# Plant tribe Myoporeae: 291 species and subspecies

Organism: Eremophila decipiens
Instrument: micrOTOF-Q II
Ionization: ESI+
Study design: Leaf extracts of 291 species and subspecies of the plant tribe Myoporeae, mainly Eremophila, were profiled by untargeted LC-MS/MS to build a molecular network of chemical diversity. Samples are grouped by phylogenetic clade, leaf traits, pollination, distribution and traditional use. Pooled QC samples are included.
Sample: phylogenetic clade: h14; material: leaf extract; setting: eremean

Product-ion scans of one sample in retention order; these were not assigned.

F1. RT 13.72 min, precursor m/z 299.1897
        MZ      Abund
  105.0692        214
  106.0719         90
  109.1068         88
  145.0358         56
  147.0835        155
  148.0820         53
  159.0792         77
  161.0972        126
  173.0989        133
  175.1150         56
  184.0855         59
  185.1324         62
  189.1275        999
  190.1309        190
  201.1246        415
  202.1313        116
  215.1156         57
  225.1341        101
  243.1543        128
  279.1413         64
  286.0538         65

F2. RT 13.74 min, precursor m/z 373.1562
        MZ      Abund
   91.0496         45
   93.0704         48
   96.0605         60
  138.8843         48
  145.1046         47
  171.1189         42
  203.0706         46
  205.0799         50
  217.0852         86
  221.0850         45
  229.0918         42
  231.1021         42
  233.0871         55
  243.1165         48
  245.0803        999
  246.0804        156
  247.0927         50
  259.0961        101
  260.1150         59
  277.1194         44
  295.1272         59
  297.1742         42
  313.1406        238
  347.2109         48
  373.1529         51

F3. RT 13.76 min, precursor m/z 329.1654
        MZ      Abund
   83.0134        185
   85.0276        101
   93.0683        176
   95.0862        193
  157.0986        122
  159.0787        224
  161.0973        320
  171.0780        187
  175.0760        152
  177.0916        493
  185.0989        125
  187.0764        199
  189.0905        778
  190.0933        172
  195.1118        155
  199.0782        136
  200.0858        135
  201.0914        310
  203.1090        224
  213.1209        131
  215.1077        304
  223.1230        169
  233.1337        123
  236.1205        176
  239.1071        155
  241.1237        518
  243.1452        120
  251.1456        224
  269.1522        999
  270.1602        220
  271.1656        176
  279.1423        249
  296.0712        239
  297.1507        537
  298.1544        147
  314.0839        142

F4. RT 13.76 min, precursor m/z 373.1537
        MZ      Abund
   93.0694         52
  199.0778         49
  217.0834         43
  233.0836         46
  245.0799        999
  246.0879        171
  313.1407        103

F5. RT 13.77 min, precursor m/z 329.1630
        MZ      Abund
   83.0129        179
   93.0695        169
   95.0861        239
  121.0657        141
  131.0842        111
  161.0938        180
  171.0824        117
  175.0741        128
  177.0901        324
  185.0972        153
  187.0748        159
  189.0909        840
  190.0936        125
  195.1168        121
  199.0825        137
  201.0930        275
  203.1066        175
  213.0964        102
  213.1287        162
  215.1056        314
  223.1104        169
  233.1245        142
  236.1201        102
  239.1050        128
  241.1217        554
  242.1266        122
  243.1356        118
  251.1428        203
  268.0680        122
  269.1528        999
  270.1562        209
  279.1330        238
  296.0692        135
  297.1449        571
  298.1435        105
  314.0769        149

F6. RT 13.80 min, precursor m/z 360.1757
        MZ      Abund
   67.0492         41
   77.0378        100
   91.0560         62
   93.0694        999
   95.0488         57
   95.0908         57
  121.0645        126
  145.1094         47
  153.0851         47
  159.0795         90
  187.0771        122
  189.0900        136
  199.1072         62
  203.1695         47
  205.0838         87
  205.1259         53
  207.1009        356
  208.1067         46
  217.0832        137
  217.1281         57
  227.1338         54
  229.0800         47
  231.1002        143
  232.1146         55
  243.1028         65
  245.1172        157
  246.1197         90
  269.1685         41
  271.1426         79
  281.1458        102
  299.1561         96
  299.1957         54
  300.1671         45

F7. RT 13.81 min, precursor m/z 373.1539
        MZ      Abund
  233.0839         54
  245.0806        999
  246.0849        180
  259.0987         57
  313.1460        154
  314.1438         44

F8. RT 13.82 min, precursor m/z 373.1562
        MZ      Abund
  205.0830         55
  217.0834         44
  245.0798        999
  246.0864        111
  259.1000         60
  313.1402        156

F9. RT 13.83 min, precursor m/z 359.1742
        MZ      Abund
   81.0678         44
   91.0557         72
   93.0694        999
   95.0883         91
  105.0695         46
  119.0457         46
  121.0629        123
  131.0862         60
  153.0934         42
  171.0819         47
  171.1111         42
  187.0716         50
  189.0916         85
  190.0998         42
  205.0843        125
  207.0993        414
  208.1001         43
  217.0845         85
  229.1195         47
  231.1037        104
  232.1134         43
  241.1146         51
  243.0954         78
  245.1167         78
  253.1566         40
  271.1315         88
  299.1690        113
  327.1514         47
  357.1706         44

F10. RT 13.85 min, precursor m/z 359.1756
        MZ      Abund
   77.0382         51
   81.0667         43
   91.0547         62
   93.0700        999
   94.0723         60
   95.0468        102
   97.0612         42
  121.0640        121
  143.0884         46
  159.0824         83
  187.0777         43
  189.0885        113
  205.0872        135
  207.1016        334
  208.1009         70
  217.0885        113
  218.1205         46
  231.1019         75
  232.1140         45
  243.1024         41
  244.1033         49
  245.1206         83
  253.1374         45
  271.1344        114
  282.1528         49
  283.1298         47
  327.1506         40

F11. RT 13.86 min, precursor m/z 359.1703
        MZ      Abund
   81.0684         65
   91.0530        107
   93.0715        999
   94.0735         52
   95.0854         54
  121.0648        159
  143.0768         41
  159.0787         91
  161.0953         42
  171.0797         47
  187.0802         68
  189.0922        110
  205.0848        131
  207.1042        301
  217.1142        113
  231.1049         79
  232.1053         74
  243.1055         53
  244.1080         72
  245.1129        106
  271.1309         89
  299.1589         52
  309.1499         49
  357.1599         87

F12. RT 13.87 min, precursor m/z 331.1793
        MZ      Abund
   69.0705        122
   81.0700         62
   83.0850         64
   97.1013         65
  109.1017        152
  119.0826         62
  159.0807        106
  161.0909         72
  161.1203         68
  173.0920         64
  175.0750         94
  187.0617        115
  189.0569        220
  190.0585         69
  191.1053         61
  201.0589        142
  203.0751        692
  204.0724         78
  207.0686        101
  211.1097         65
  215.0678        132
  219.0692         73
  221.0799        471
  222.0914         85
  229.0910        129
  229.1571         70
  231.1401        468
  232.1399        140
  233.0751         81
  235.0927         66
  243.1005        190
  245.1228         76
  257.1154        999
  258.1203        218
  275.1265        144
  313.1759        242

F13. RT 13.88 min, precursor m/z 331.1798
        MZ      Abund
   69.0720         80
  109.1016         92
  157.0639         42
  163.0420         88
  175.0743         58
  189.0534        117
  189.0878         49
  201.0561        112
  203.0723        719
  204.0734        135
  207.0662         87
  215.0713        126
  221.0813        443
  229.0884         55
  229.1218        124
  231.1377        474
  232.1410         81
  243.1030        136
  245.1116         42
  247.0972         54
  257.1163        999
  258.1214        175
  275.1248        123
  285.1832         53
  313.1801        155

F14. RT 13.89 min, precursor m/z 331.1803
        MZ      Abund
   69.0697         60
   81.0681         43
  109.0999        102
  163.0398         72
  175.0695         67
  187.0761         58
  189.0560        170
  201.0525        154
  203.0698        722
  204.0733         79
  207.0669         58
  215.0701         69
  215.1038         63
  217.0909         55
  221.0829        381
  222.0840         50
  229.0865         78
  229.1125         77
  231.1371        398
  232.1410         63
  243.1019        105
  257.1168        999
  258.1216        158
  275.1260         97
  295.1685         44
  313.1795        168
  314.1835         51

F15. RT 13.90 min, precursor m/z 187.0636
        MZ      Abund
  115.0548        178
  128.0621        999
  129.0699         49
  141.0687        116
  142.0811         65
  143.0861        118
  155.0615        139

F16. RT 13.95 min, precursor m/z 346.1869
        MZ      Abund
   69.0697        173
   81.0684        109
   93.0722        105
   97.1007        118
  109.1025        167
  159.0880        162
  171.0791        135
  173.0932         99
  177.0526        165
  181.0497        102
  185.0923        181
  187.0743        105
  189.0568        285
  201.0556        212
  203.0712        999
  205.0850        180
  207.0660        304
  207.1024         95
  213.0918        405
  213.1277        171
  215.0710         94
  217.0879        167
  219.0650        319
  221.0833        765
  229.0922        182
  231.1349        137
  235.0984        204
  243.0992        121
  245.1137         98
  247.0905        235
  257.1133        235
  257.1559        106
  311.1679        191
  313.1790        173
  329.1767        220
  331.1875        149

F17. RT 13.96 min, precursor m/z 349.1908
        MZ      Abund
   69.0692        149
   83.0833         41
  163.0406         91
  177.0523         86
  177.0933         79
  181.0520         42
  187.0426         51
  189.0545        319
  190.0597         66
  191.0693         79
  191.1139         44
  201.0539        216
  203.0690        999
  204.0729        155
  205.0854        189
  207.0640        227
  215.0699         79
  217.0875        148
  219.0627         98
  219.0947         81
  221.0814        577
  222.0841        119
  229.0843        201
  230.0898         69
  231.1040         80
  231.1369         91
  233.0786         53
  235.0986        119
  243.1009        131
  245.1193         45
  247.0999         69
  257.1141        139
  258.1163         46
  313.1837        170
  314.1823         68
  331.1918        114

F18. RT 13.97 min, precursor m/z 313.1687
        MZ      Abund
   69.0714         65
   70.0694         49
   81.0673         42
  143.0893         46
  152.0690         57
  159.0795         49
  167.0889         59
  170.0778         44
  171.0815        247
  185.0939        270
  186.1008         67
  187.0791         47
  197.0881         43
  199.0745         42
  199.1061         58
  213.0886        201
  215.0715        999
  215.1527         41
  216.0745        215
  229.0873        809
  230.0873        158
  243.0982         46
  295.1708         44

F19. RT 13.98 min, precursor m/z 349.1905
        MZ      Abund
   69.0689        102
  163.0381         55
  175.0725         48
  177.0888         51
  189.0530        260
  190.0585         58
  201.0541        236
  203.0703        999
  204.0744        129
  205.0840        115
  207.0638        213
  215.0691         89
  217.0876        195
  219.0629         85
  221.0809        510
  222.0846         95
  229.0862        149
  229.1185         93
  230.0908         75
  231.1033         75
  231.1389         48
  235.0957         87
  243.1004        139
  247.0989         54
  257.1176        183
  285.1838         57
  313.1788        143
  331.1928        110

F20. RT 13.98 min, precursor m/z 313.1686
        MZ      Abund
   69.0402         62
   69.0698        119
   81.0673         67
  123.1197         51
  128.0664         59
  142.0798         64
  143.0843         74
  144.0720         61
  147.0876         52
  157.1010         76
  158.0715         59
  161.0904         49
  167.0817         47
  167.1089         73
  170.0762         66
  171.0773        137
  172.0829         50
  185.0957        224
  186.0991         58
  187.0750         92
  199.1102        180
  201.0528         61
  203.0767         85
  211.0797         53
  213.0931        135
  214.0978         96
  215.0718        999
  216.0720        251
  229.0863        887
  230.0895        246
  253.1158         48
  257.1114         84
  263.0405         60
  271.2373         57
  300.0612         70

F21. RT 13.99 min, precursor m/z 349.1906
        MZ      Abund
   69.0697        171
  109.1030         50
  163.0363         66
  177.0895         48
  189.0542        332
  190.0578         80
  201.0556        180
  203.0713        999
  204.0732        144
  205.0845         82
  207.0658        204
  215.0727        108
  217.0874        161
  219.0648        107
  221.0806        624
  222.0830         90
  229.0873        181
  231.1008         90
  233.0833         45
  235.0971        111
  243.1045         91
  247.0981         76
  257.1164        179
  275.1270         44
  313.1789        125
  331.1902        105

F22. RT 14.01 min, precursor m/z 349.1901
        MZ      Abund
   69.0687        195
   81.0688         44
  109.1007         58
  163.0375         49
  177.0544         62
  177.0898         48
  189.0549        284
  201.0545        216
  203.0710        999
  204.0754        124
  205.0889         75
  207.0650        168
  215.0689         81
  217.0883        199
  219.0691         52
  221.0825        481
  222.0856         81
  229.0856        127
  230.1176         42
  231.1010         87
  235.0934        103
  243.0982         85
  245.1155         45
  247.0975         54
  257.1153        151
  261.1105         46
  313.1794        156
  314.1814         53
  331.1870        122

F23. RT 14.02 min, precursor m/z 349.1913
        MZ      Abund
   69.0702        161
   83.0847         58
  109.1001         49
  163.0393         73
  177.0563         89
  189.0571        419
  190.0594         51
  191.0668         65
  191.0998         47
  201.0547        223
  203.0714        999
  204.0744        128
  205.0868        158
  207.0666        179
  208.0660         41
  215.0659        145
  217.0862        183
  219.0672         95
  221.0809        656
  222.0822         95
  229.0880        144
  230.1201         63
  231.1018         66
  231.1400         71
  233.0835         60
  235.0981        134
  243.1024        108
  245.1173         45
  247.0957         92
  257.1178        131
  275.1255         61
  285.1830         47
  313.1837        170
  314.1838         72
  331.1880         92

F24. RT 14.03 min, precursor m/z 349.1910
        MZ      Abund
   69.0707        209
  109.1014         55
  163.0391         59
  177.0555         82
  181.0477         45
  187.0739         42
  189.0560        341
  190.0506         65
  191.0719         67
  201.0539        248
  202.0582         55
  203.0707        999
  204.0741        139
  205.0873         94
  207.0657        260
  215.0740        106
  217.0867        232
  218.0948         43
  219.0657        124
  221.0813        607
  222.0860         62
  229.0868        130
  230.0897         58
  231.1017        100
  233.0759         45
  235.0987        159
  243.1047        125
  247.0954         73
  257.1153        138
  285.1877         42
  313.1776        143
  314.1830         56
  331.1944        121

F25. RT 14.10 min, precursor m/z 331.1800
        MZ      Abund
   67.0528         49
   69.0696         41
   83.0840         45
   95.0861         43
  109.1018        319
  133.0637        126
  145.0652        122
  147.0786        195
  159.0791        343
  161.0601        215
  161.0958        333
  173.0992         83
  175.0758        173
  175.1125        228
  176.1216         65
  185.0963         41
  187.1127        429
  188.1190         79
  189.0533         47
  189.0891        282
  199.1100         49
  201.0948         54
  201.1265        155
  203.1054        999
  204.1131         97
  211.1147        108
  215.1074        222
  221.0816         48
  225.1291         40
  229.1197         84
  257.1186        105
  257.1903         77
  313.1747        100

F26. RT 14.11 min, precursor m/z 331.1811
        MZ      Abund
   81.0676         41
  109.0997        143
  133.0650        110
  145.0654        123
  147.0814         69
  159.0806        258
  161.0615        180
  161.0949        235
  173.0578         44
  173.0958         83
  175.0754        154
  175.1116        265
  176.1122         53
  187.1114        438
  188.1140        100
  189.0912        272
  190.0929         42
  201.1269        153
  203.1067        999
  204.1096        152
  211.1104         67
  215.1072        179
  229.1221         97
  257.1242         40
  257.1876         49
  313.1796         61

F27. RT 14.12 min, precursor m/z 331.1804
        MZ      Abund
  109.1015         80
  133.0645        102
  145.0625        113
  147.0819         97
  159.0810        197
  161.0591        203
  161.0953        262
  173.0616         48
  173.0964         67
  175.0762        195
  175.1110        227
  187.1113        439
  188.1160         76
  189.0917        213
  201.1267        149
  203.1069        999
  204.1101        165
  211.1108         61
  215.1066        179
  229.1238         54
  313.1804         42

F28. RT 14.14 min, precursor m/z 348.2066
        MZ      Abund
  159.0787         48
  161.0933        102
  175.0766        104
  175.1104        114
  187.1115        275
  188.1190         46
  189.0896        130
  193.0826         45
  201.1280         49
  203.1067        999
  204.1095        177
  215.1064        110
  257.1905         79
  313.1822         45

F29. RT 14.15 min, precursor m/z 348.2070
        MZ      Abund
  109.1034         43
  147.0796         41
  159.0806         60
  161.0590         56
  161.0970         74
  175.0754        115
  175.1098        108
  187.1107        227
  189.0910        148
  193.0841         43
  201.1257         83
  203.1068        999
  204.1119        100
  215.1082        107
  217.1183         43
  257.1886         87
  313.1808         53

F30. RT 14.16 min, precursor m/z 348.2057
        MZ      Abund
  109.1016         47
  159.0796         86
  161.0630         64
  161.0942         69
  175.0764        122
  175.1110         87
  187.1124        240
  188.1152         67
  189.0898        114
  201.0954         43
  201.1277         71
  203.1076        999
  204.1111        122
  215.1059        136
  257.1915         78
  313.1779         47
